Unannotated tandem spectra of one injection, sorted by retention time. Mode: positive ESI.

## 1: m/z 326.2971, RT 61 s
Strong (> 20 %):
285.2781,286.2796,303.2853
Weak (≤ 20 %):
103.0777,109.0976,111.1003,120.0804,127.1450,145.1203,149.1318,153.1584,187.1655,267.2652,268.2745,287.2765,292.9281,310.9984,324.1422

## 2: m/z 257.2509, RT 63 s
Strong (> 20 %):
103.0769,108.0805,109.1019,115.0745,131.1047,139.1085,143.1096,145.1138,157.1146,159.1372,164.1520,173.1536,185.1518,185.9317,187.1686,191.1622,227.8406,239.0950

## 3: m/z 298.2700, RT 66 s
Strong (> 20 %):
257.2456,275.2566
Weak (≤ 20 %):
97.0662,103.0747,106.0705,109.0982,110.1051,123.1154,131.1047,157.1595,178.0627,191.1595,199.0403,239.2363,253.0627,258.2500,259.2531,281.2465

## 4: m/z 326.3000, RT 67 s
Strong (> 20 %):
285.2770,286.2817
Weak (≤ 20 %):
101.0612,109.0972,139.1113,167.1510,175.1564,176.1260,181.1562,185.1606,188.0659,195.1161,201.1833,265.2510,267.2677,268.2748,283.2607,303.2850

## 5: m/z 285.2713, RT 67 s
Strong (> 20 %):
97.1013,101.0571,103.0745,111.0787,111.1170,117.0903,125.0942,135.1160,139.1120,149.1319,159.1345,163.1409,187.1663,191.1719,201.1856,215.1990,243.2308,247.2393

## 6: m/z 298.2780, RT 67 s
Strong (> 20 %):
123.1152,257.2451
Weak (≤ 20 %):
103.0727,109.1080,115.0749,143.1047,157.1219,168.1522,220.9637,234.9838,239.2367,240.2335,257.2863,258.2473,259.2577,275.2576,277.2561,296.1868

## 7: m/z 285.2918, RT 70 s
Strong (> 20 %):
95.0839,103.0746,111.0780,121.1007,135.1141,137.1312,139.1098,145.1206,150.1325,153.1236,154.1235,159.1393,163.1491,165.0498,173.1545,183.1131,205.1880,215.2006

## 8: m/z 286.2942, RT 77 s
Strong (> 20 %):
103.0738,104.0760,107.0845,109.0999,111.0785,115.0760,125.0949,131.1051,135.1181,145.1207,149.1320,153.1245,159.1357,173.1534,177.1665,195.1752,215.1994,229.2140

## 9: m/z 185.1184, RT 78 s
Strong (> 20 %):
115.0517,118.0645,143.0707,146.0592
Weak (≤ 20 %):
95.0126,105.9334,110.0571,117.0566,126.0863,142.0657,144.0506,144.0777,158.0905,159.9668,165.0907,167.0739,170.0590,183.0953

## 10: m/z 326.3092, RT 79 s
Strong (> 20 %):
285.2772,286.2821
Weak (≤ 20 %):
103.0637,103.0798,108.0908,109.0997,111.1182,123.1167,159.1371,173.1579,239.1348,265.2603,267.2643,268.2662,269.2766,303.2847,304.2811,305.2820

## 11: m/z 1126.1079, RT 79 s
Strong (> 20 %):
188.0696,205.0950,922.0095
Weak (≤ 20 %):
146.0580,147.0587,159.0669,188.1013,189.0717,206.0961,247.9147,299.1128,338.1028,548.0916,692.0643,789.9756,790.0203,923.0165,1068.2478

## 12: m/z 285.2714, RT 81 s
Strong (> 20 %):
88.9630,95.0843,97.0997,103.0729,109.0991,111.1150,131.1048,135.1198,139.1091,149.1314,153.1275,155.1792,159.1386,163.1450,173.1526,177.1602,209.1865,261.2400

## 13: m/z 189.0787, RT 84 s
Strong (> 20 %):
115.0539,118.0632,144.0797,146.0587
Weak (≤ 20 %):
90.0389,91.0537,117.0563,119.0696,142.0629,143.0731,147.0627,160.0759,167.9745,170.0592

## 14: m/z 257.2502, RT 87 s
Strong (> 20 %):
103.0750,257.2462
Weak (≤ 20 %):
102.0610,117.0858,121.1045,125.0932,131.1076,135.1147,139.0620,146.1268,149.1286,153.1292,167.1415,187.1664,195.1821,219.1910,237.2183,248.0900

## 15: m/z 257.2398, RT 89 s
Strong (> 20 %):
95.0863,99.0606,103.0702,104.0713,107.0845,111.1046,125.0935,131.0865,153.1231,154.9095,201.1811,213.9164,225.1865,228.1738,236.9601,237.2142,240.2276,247.1422

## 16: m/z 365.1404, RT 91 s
Strong (> 20 %):
118.0629,151.1416,159.0718,183.0959,190.0148,195.1270,208.0625,224.0540,225.9507,264.0269,285.2716,303.0945,350.0510,363.1723

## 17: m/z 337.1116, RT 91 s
Strong (> 20 %):
113.1317,159.1395,163.0355,221.0849,225.1117,258.2599,272.1650,304.2198,309.1360,311.1317,320.1172,330.9500,331.2037,335.1334

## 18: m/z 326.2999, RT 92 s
Strong (> 20 %):
267.2687,285.2772,286.2801,303.2887
Weak (≤ 20 %):
97.0955,103.0751,109.1019,139.1065,173.1493,213.1840,229.2139,238.0598,249.0491,263.0361,268.2667,273.1893,278.0214,291.0970

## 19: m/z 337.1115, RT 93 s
Strong (> 20 %):
196.0836,205.0310,219.1618,285.8799,303.3052,320.1423

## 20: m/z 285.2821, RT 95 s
Strong (> 20 %):
103.0753,115.0717,117.0890,123.1146,125.0944,131.1030,135.1133,143.1045,145.1225,149.1302,153.1252,163.1486,173.1507,187.1663,201.1822,215.1982,247.2348,265.2498

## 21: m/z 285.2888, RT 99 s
Strong (> 20 %):
95.0817,97.0661,103.0741,109.0983,111.1213,115.0750,117.0906,121.1011,123.1159,125.0940,145.1216,159.1374,173.1505,195.1743,200.9662,201.1828,265.2500,266.2499

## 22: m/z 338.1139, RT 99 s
Strong (> 20 %):
133.0858,181.0769,183.0985,206.0828,266.8711,328.7295

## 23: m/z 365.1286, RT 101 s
Strong (> 20 %):
253.1607,304.2235,363.1650

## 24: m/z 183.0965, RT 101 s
Strong (> 20 %):
97.9676,183.0971
Weak (≤ 20 %):
113.9580,124.0429,125.0585,137.0949,141.1092,141.9600,141.9773,143.9933,145.9322,159.9679,160.9707,165.0880,181.0818

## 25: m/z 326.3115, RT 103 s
Strong (> 20 %):
285.2780
Weak (≤ 20 %):
98.1050,109.1009,110.1092,124.0650,135.1154,139.1065,149.1324,166.1627,171.1328,209.1796,249.2563,267.2661,268.2717,283.2592,286.2799,303.2867,304.2859

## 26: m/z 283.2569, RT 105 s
Strong (> 20 %):
103.0730,105.0755,109.0993,111.1182,125.0924,135.1175,139.1137,163.1421,165.1595,167.1415,187.1670,191.1710,201.1859,215.1988,229.2228,243.2288,247.2398,266.1146

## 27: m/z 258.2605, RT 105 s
Strong (> 20 %):
97.0641,125.0956,137.0249,151.1073,155.0231,159.1369,163.1523,181.0837,188.1774,199.1634,207.1400,212.1286,219.2116,238.1487,239.1490,240.1550,244.1146,256.2604

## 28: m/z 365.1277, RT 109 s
Strong (> 20 %):
167.1021,176.1075,183.1121,191.0742,231.1595,243.1034,244.1041,270.0863,303.2290,323.2159,330.1368,349.1849,362.7292,363.0701,363.1621,363.2650

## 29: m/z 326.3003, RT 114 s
Strong (> 20 %):
285.2765,286.2819
Weak (≤ 20 %):
101.0632,118.0953,140.9133,149.1319,155.1421,157.1270,187.1617,191.1622,197.2296,249.2554,267.2681,268.2704,303.2871,304.2790,305.2947,321.3137

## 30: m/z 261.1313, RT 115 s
Strong (> 20 %):
261.1298
Weak (≤ 20 %):
114.0598,125.0991,133.0284,134.0669,145.0712,166.0832,170.0568,184.0144,188.0711,198.1072,201.0732,206.0951,217.0681,219.0940,228.0775,242.0488,259.1169

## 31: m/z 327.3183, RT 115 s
Strong (> 20 %):
285.2790,286.2816,303.2859
Weak (≤ 20 %):
93.0691,118.0866,119.0565,137.1321,138.1374,139.1088,143.0096,149.1288,155.1717,174.1577,197.1322,201.1860,267.2657,278.9702,304.2840

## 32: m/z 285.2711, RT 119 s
Strong (> 20 %):
93.0695,101.0512,103.0725,115.0728,117.0907,121.0997,125.0936,127.0839,167.1440,171.1396,174.1867,212.0795,215.1987,218.8911,223.2067,256.1556,277.1139,283.1543

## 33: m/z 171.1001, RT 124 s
Strong (> 20 %):
171.0990
Weak (≤ 20 %):
99.0446,105.0430,109.0993,110.0311,110.0633,111.0444,124.0717,126.0907,130.0119,131.0432,132.0027,134.0600,141.0514,146.0547,151.0414,153.0893,169.0484

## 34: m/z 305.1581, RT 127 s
Strong (> 20 %):
305.1566
Weak (≤ 20 %):
103.0737,108.0804,125.0436,130.0697,130.9999,137.0588,138.0673,167.0696,171.9660,199.0906,206.0171,225.1117,241.9530,244.1661,269.1884,288.1345,303.1841

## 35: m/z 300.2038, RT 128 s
Strong (> 20 %):
133.0847,137.0584,177.1096,257.2467,258.2545,275.2593,283.1736,284.1783
Weak (≤ 20 %):
123.1159,125.0992,131.1047,149.0615,177.1406,178.1138,197.1264,205.0738,225.1186,249.1152

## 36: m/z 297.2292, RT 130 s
Strong (> 20 %):
117.0913,131.1059,133.0832,149.1156,257.2470,283.1729
Weak (≤ 20 %):
105.1082,131.0454,132.1091,150.1196,173.1532,177.1114,197.1266,221.2283,239.1480,251.1714,258.2558,287.1080

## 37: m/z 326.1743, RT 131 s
Strong (> 20 %):
267.2619,285.2778,286.2803
Weak (≤ 20 %):
93.0748,95.0590,109.0975,110.0695,119.0977,137.1297,151.1430,167.1842,168.0866,201.1831,228.1705,268.2768,303.2903,304.2878,309.0974

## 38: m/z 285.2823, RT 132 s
Strong (> 20 %):
95.0862,103.0750,109.1018,124.1182,125.0569,149.1148,153.1309,159.1320,167.1369,173.1545,200.0933,202.1883,213.0475,222.1637,244.2282,247.0107,253.0896,283.1503

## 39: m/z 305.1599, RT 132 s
Strong (> 20 %):
122.0352,137.0586,138.0611
Weak (≤ 20 %):
94.0405,131.0477,152.0622,153.0614,155.0281,181.0607,193.0745,221.1351,240.0733,241.0872,252.7241,273.1039,285.1205,285.2767,303.0765

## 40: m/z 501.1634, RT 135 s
Strong (> 20 %):
123.0419,142.0484,151.0170,155.0827,186.0808,202.9327,221.1560,253.1037,267.1732,278.1277,283.1537,285.1241,323.0910,379.2058,441.2944,443.3036,454.1403,498.9041

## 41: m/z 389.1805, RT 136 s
Strong (> 20 %):
389.1781
Weak (≤ 20 %):
153.0493,167.0661,189.1225,193.0470,194.1231,203.0743,213.1115,240.1269,254.1435,255.0876,258.1490,259.0467,312.6768,339.2261,339.6913,371.1885,378.8459

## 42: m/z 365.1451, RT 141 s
Strong (> 20 %):
123.0441,134.9686,161.0212,165.0958,199.0149,201.1043,208.1154,211.0609,305.1570,314.2044,328.2178,340.2118,341.2540,346.2080,350.1478,363.1118,363.1619

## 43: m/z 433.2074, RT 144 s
Strong (> 20 %):
433.2041
Weak (≤ 20 %):
120.0753,122.0822,132.1013,151.0512,193.0884,201.1245,211.0702,221.1352,222.1257,251.1212,265.1394,269.1004,296.2074,297.0395,298.0718,379.3799,395.1662

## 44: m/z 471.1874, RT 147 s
Strong (> 20 %):
471.1822
Weak (≤ 20 %):
113.0260,130.0618,154.9910,191.0741,209.0837,219.0690,223.0849,225.0192,225.0550,235.0906,243.0860,244.0885,283.1299,307.0492,349.0771,455.2518,469.1694

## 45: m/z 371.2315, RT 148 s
Strong (> 20 %):
133.0848,177.1098,369.1307,371.2308
Weak (≤ 20 %):
105.0308,134.0867,157.1021,159.0643,175.0984,178.1199,186.0346,219.0658,228.1736,239.1453,283.1780,326.1702,327.1996,369.2344

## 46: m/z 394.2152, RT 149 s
Strong (> 20 %):
107.0885,123.0022,136.1027,150.0193,176.0758,187.8804,203.0685,217.1444,240.1473,287.1485,309.1710,311.1739,313.6759,322.1409,370.7321,384.1891,386.1245,387.1565

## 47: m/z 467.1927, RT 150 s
Strong (> 20 %):
467.1871
Weak (≤ 20 %):
111.0396,124.0408,137.0624,140.0438,153.1264,196.0698,245.1118,281.1366,283.1494,293.1395,318.1357,327.1815,367.1314,433.2900,437.2014,464.6758,465.2232

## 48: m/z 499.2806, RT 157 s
Strong (> 20 %):
133.0846,262.1442,305.1557,499.2756
Weak (≤ 20 %):
99.0401,111.0448,122.0351,137.0586,155.0682,177.1095,199.0972,239.1470,243.1228,261.1309,271.0928,375.2028,393.2074,455.2515

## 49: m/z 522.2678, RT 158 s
Strong (> 20 %):
121.0629,127.0839,181.0517,211.0009,211.0943,241.0972,265.0747,281.1448,283.1587,320.9253,337.1051,353.0817,502.2823,503.2653,507.4959,515.2985,519.4545,519.9485

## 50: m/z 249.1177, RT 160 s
Strong (> 20 %):
249.1149
Weak (≤ 20 %):
99.0446,123.0793,126.0393,153.0663,159.1094,163.0202,183.0780,189.0902,191.0713,205.1163,207.0512,213.0968,217.1425,221.0701,233.1557,235.1499,247.1325

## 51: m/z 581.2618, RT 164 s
Strong (> 20 %):
581.2548
Weak (≤ 20 %):
137.0228,162.0623,192.0153,193.0885,201.0480,201.1297,254.1105,267.1570,337.0991,361.1143,404.2009,418.1534,425.2574,527.2985,534.3318,578.3192,579.2021

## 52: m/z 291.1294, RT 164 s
Strong (> 20 %):
98.9735,100.9913,107.0700,107.0844,152.9484,166.0564,189.0423,190.0601,206.0258,230.1752,245.0961,247.0967,262.0956,272.1508,275.0526,283.1457,284.1179,289.1838

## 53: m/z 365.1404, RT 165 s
Strong (> 20 %):
157.0970,169.1022,176.0598,192.0647,205.1106,209.1450,231.1019,239.1229,243.0954,257.0822,269.0872,269.2014,303.2841,317.1643,341.1399,350.1773,357.0639,363.1191

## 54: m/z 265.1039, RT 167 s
Strong (> 20 %):
101.0612,109.0499,109.0997,111.1106,119.0869,135.0540,137.1298,149.1294,181.0838,206.1085,208.8893,217.0682,229.1086,233.0374,247.1375,249.1202,263.1178,265.1017

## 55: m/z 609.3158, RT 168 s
Strong (> 20 %):
267.1531,609.3079
Weak (≤ 20 %):
195.0354,255.0970,265.1494,293.1291,297.1389,303.0836,332.1230,347.6893,365.1346,366.1424,369.1682,397.2439,500.0947,547.4540,567.3034,606.3235

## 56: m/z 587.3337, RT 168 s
Strong (> 20 %):
177.1107,261.1301,587.3258
Weak (≤ 20 %):
111.0432,133.0850,137.0576,155.0678,221.1366,243.1243,265.1657,305.1576,323.1801,328.1997,349.1840,367.1992,393.2106,411.2123,499.2718

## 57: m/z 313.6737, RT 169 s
Strong (> 20 %):
133.0849,149.0572,151.0371,189.0442,208.1040,219.1282,294.1668,297.1476,305.1512
Weak (≤ 20 %):
150.0627,170.0368,175.0640,186.0828,211.0708,227.0456,233.0706,302.6853,311.1506

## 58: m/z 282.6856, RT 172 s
Strong (> 20 %):
115.0728,125.0925,137.0996,144.0742,149.0250,157.0946,165.0473,181.1561,227.1216,239.1348,245.1381,247.1345,263.1200,265.1403,265.2523,274.1682,280.1257,281.1319

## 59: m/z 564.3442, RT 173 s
Strong (> 20 %):
177.1146,221.1381,547.3302,548.3331
Weak (≤ 20 %):
133.0852,195.1188,265.1589,285.1275,307.1086,309.1880,319.0973,355.2183,365.1332,397.2599,503.2981,555.4472,561.1733,562.1611

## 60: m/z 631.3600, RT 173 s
Strong (> 20 %):
155.0694,261.1298,631.3517
Weak (≤ 20 %):
133.0865,175.0913,177.1100,199.0947,239.1429,243.1125,259.1139,265.1591,305.1591,331.1761,349.1839,393.2104,435.2122,481.2565,543.2967

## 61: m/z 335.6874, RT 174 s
Strong (> 20 %):
316.1812,327.1707,327.6727
Weak (≤ 20 %):
111.0466,133.0853,145.0144,186.0853,208.0979,219.1191,230.1146,252.1229,274.1386,305.1561,316.6788,317.1773,325.1891,328.1741,331.1740

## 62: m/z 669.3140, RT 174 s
Strong (> 20 %):
669.3105
Weak (≤ 20 %):
105.0676,114.1003,139.0926,163.0763,181.0626,183.0826,186.1243,244.0577,253.1006,263.1524,283.0700,344.0918,373.1865,383.0836,409.6876,429.1408,667.2590

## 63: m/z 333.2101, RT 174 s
Strong (> 20 %):
149.0581,230.1133,263.1511,296.1583,316.1792,316.6756,324.6894,327.1707
Weak (≤ 20 %):
113.0980,133.0851,139.0515,274.1401,277.0938,295.1809,303.1399,305.1559,325.1906,327.6697

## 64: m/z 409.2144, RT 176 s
Strong (> 20 %):
247.0847,265.0936
Weak (≤ 20 %):
91.0547,113.0273,129.0227,149.0443,158.1203,175.0594,185.1125,187.9839,193.0715,209.1552,239.1499,243.1388,248.0843,267.0950,363.2036,407.1958

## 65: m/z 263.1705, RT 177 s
Strong (> 20 %):
182.1059,227.1273,245.1367
Weak (≤ 20 %):
109.1025,113.0332,128.0607,145.0121,149.0500,162.9873,163.0279,203.1167,219.0913,227.1655,232.0405,235.0643,243.1192,246.1353,247.0894

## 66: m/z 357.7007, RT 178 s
Strong (> 20 %):
163.0739,349.1837,349.6848
Weak (≤ 20 %):
105.0325,133.0845,182.0724,216.0848,241.1331,252.1344,260.1112,274.1425,277.0965,287.1452,338.1900,338.6967,339.1958,346.7045,350.1837

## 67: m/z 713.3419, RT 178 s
Strong (> 20 %):
713.3347
Weak (≤ 20 %):
108.0908,110.0717,151.0683,163.0737,180.1060,251.1102,272.1061,307.3559,341.1658,348.1566,414.6601,427.1411,605.1296,625.0257,639.2960,672.8630,710.3083

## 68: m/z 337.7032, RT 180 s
Strong (> 20 %):
318.1944,329.1864,329.6888
Weak (≤ 20 %):
133.0840,144.0750,166.0874,177.1124,188.1022,189.0409,210.1157,232.1293,233.0658,276.1539,285.1599,318.6942,319.1983,326.7075,330.1883

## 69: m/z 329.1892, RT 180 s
Strong (> 20 %):
133.0850,155.0990,166.0878,177.1114,188.1024,199.1245,210.1129,221.1395,311.1272,318.1937,318.6979,327.2122,329.1853
Weak (≤ 20 %):
144.0775,149.0586,237.0901,254.1435,326.7086

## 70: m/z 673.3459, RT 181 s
Strong (> 20 %):
673.3439
Weak (≤ 20 %):
105.0716,112.0412,123.0419,153.0985,158.0530,160.1218,173.0838,219.1236,223.0405,229.0967,296.0776,385.4725,463.2140,482.2755,551.6209,670.3438,670.3901

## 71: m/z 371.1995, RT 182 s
Strong (> 20 %):
133.0846,252.1256,360.2055,360.7060,371.1963
Weak (≤ 20 %):
177.1097,208.0980,219.1215,230.1122,241.1334,263.1462,274.1376,296.1512,305.1568,349.1818,361.2085,368.7199,369.2204

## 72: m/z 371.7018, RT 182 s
Strong (> 20 %):
111.0430,133.0852,186.0860,208.0995,230.1122,252.1249,274.1391,296.1536,318.1653,347.1642,349.1832,360.2036,360.7080,361.2094,369.2213,371.6972
Weak (≤ 20 %):
219.1222,261.1304

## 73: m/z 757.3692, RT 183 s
Strong (> 20 %):
757.3626
Weak (≤ 20 %):
130.0527,134.0899,181.0463,244.1102,265.1012,295.1065,340.1272,341.2024,401.1485,401.1883,419.1578,467.1586,467.6787,481.2899,534.3084,603.2380,656.7205

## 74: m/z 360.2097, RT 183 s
Strong (> 20 %):
133.0840,163.0741,177.1108,241.1334,263.1470,340.7159,351.1987,351.6982,360.2058
Weak (≤ 20 %):
166.0897,188.1021,219.1214,254.1418,285.1613,307.1748,341.2082,349.1835,352.2010

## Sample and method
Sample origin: Homo sapiens
Instrument: maXis
Sample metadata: material: skin swab
Data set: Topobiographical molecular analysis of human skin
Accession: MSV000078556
